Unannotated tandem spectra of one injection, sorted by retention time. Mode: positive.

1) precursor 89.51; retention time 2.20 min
75.4969 (6), 77.9994 (25), 87.0047 (100)

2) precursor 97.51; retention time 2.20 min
76.9984 (28), 79.0219 (6), 79.0549 (4), 79.9495 (14), 86.0033 (100), 86.0074 (18), 88.9529 (4), 90.9484 (7), 95.0094 (20)

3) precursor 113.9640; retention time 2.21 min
79.0550 (6), 86.0608 (5), 90.9483 (100), 91.0581 (11), 108.9588 (7), 113.9642 (39)

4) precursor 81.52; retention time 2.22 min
79.0186 (92), 79.0549 (100)

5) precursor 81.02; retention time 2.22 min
79.0185 (2), 79.0549 (11), 81.0177 (100)

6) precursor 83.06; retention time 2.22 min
80.0351 (71), 83.0611 (100)

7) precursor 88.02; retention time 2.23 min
76.9988 (42), 79.0220 (6), 86.0036 (100), 88.0222 (9)

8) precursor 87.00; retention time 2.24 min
77.9996 (100)

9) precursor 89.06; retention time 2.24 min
77.9994 (23), 86.0036 (7), 87.0047 (100)

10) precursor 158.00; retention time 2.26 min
78.9976 (11), 97.0081 (28), 106.9923 (83), 125.0027 (100), 158.0029 (6)

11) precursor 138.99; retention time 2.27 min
79.9495 (28), 97.9599 (11), 115.9704 (100), 121.0287 (8), 138.9861 (69)

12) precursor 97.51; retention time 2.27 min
76.9984 (40), 77.0029 (6), 79.0219 (7), 79.0549 (12), 79.9495 (24), 86.0034 (100), 86.0073 (28), 90.1229 (6), 90.9483 (19), 95.0093 (35)

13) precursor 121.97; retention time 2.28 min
80.9458 (79), 98.9562 (22), 116.9666 (100)

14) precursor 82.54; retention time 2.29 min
80.0350 (100)

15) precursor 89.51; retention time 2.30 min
75.4968 (6), 77.9995 (29), 87.0047 (100)

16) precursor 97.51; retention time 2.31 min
76.9986 (48), 79.0218 (6), 79.0550 (10), 79.9497 (19), 81.9833 (5), 86.0044 (100), 86.0073 (28), 88.9532 (5), 90.9483 (20), 95.0093 (27)

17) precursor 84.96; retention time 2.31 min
84.9604 (100), 85.0291 (21), 85.0655 (13)

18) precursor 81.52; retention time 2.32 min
79.0187 (80), 79.0549 (100)

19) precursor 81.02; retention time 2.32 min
79.0187 (2), 79.0550 (14), 81.0177 (100)

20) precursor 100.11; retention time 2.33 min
76.9991 (36), 81.9456 (5), 82.0739 (15), 83.0863 (100), 86.0043 (84), 88.0048 (14), 89.0026 (34), 95.0093 (11), 98.0079 (14), 100.1127 (39)

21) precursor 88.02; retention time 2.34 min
76.9986 (37), 79.0185 (28), 86.0037 (100), 88.0227 (19)

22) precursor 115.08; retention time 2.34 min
79.0548 (4), 90.9483 (5), 97.0288 (4), 97.0654 (100)

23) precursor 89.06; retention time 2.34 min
77.9995 (26), 86.0042 (5), 87.0047 (100)

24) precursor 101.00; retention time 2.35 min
82.0118 (8), 83.0498 (100), 89.0025 (10)

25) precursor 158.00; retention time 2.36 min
78.9977 (11), 97.0081 (21), 106.9925 (86), 125.0029 (100)

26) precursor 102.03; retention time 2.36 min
78.9977 (50), 79.0185 (91), 84.0530 (51), 88.0238 (43), 97.0081 (100)

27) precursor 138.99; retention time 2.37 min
79.9496 (27), 97.9599 (11), 115.9704 (100), 121.0289 (9), 138.9861 (71)

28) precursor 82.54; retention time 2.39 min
80.0350 (100)

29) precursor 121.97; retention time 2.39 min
80.9458 (79), 98.9562 (19), 116.9666 (100)

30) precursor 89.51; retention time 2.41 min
77.9995 (25), 87.0047 (100)

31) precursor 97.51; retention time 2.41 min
75.9593 (5), 76.9984 (37), 79.0549 (10), 79.9495 (31), 81.8972 (5), 86.0042 (100), 86.0075 (34), 90.9484 (10), 95.0095 (9)

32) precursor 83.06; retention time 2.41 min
80.0351 (24), 83.0609 (100)

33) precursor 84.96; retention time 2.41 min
79.7511 (1), 82.4773 (1), 84.9604 (100)

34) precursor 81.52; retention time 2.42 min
79.0186 (79), 79.0550 (100)

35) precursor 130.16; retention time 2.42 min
78.9977 (2), 87.0046 (2), 88.9532 (17), 89.9401 (1), 97.0081 (16), 106.9639 (2), 107.0252 (1), 120.0241 (2), 130.1593 (100)

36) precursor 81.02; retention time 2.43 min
79.0187 (3), 79.0549 (15), 81.0177 (100)

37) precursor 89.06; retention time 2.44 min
77.9995 (25), 86.0036 (8), 87.0047 (100)

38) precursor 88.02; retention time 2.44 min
76.9989 (28), 77.9890 (5), 79.0185 (28), 85.0075 (6), 86.0036 (100), 88.0221 (12)

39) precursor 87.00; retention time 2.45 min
77.9995 (100)

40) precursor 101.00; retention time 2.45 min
83.0498 (100), 89.0023 (11), 101.0034 (7)

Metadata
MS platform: Q Exactive
This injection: method: Q Exactive; run type: standard; material: mixture of 137 standard compounds; dose: 100 nM
Project: 137 Standarts QE No Background
Tags: Calibration Curve, 137 Standards
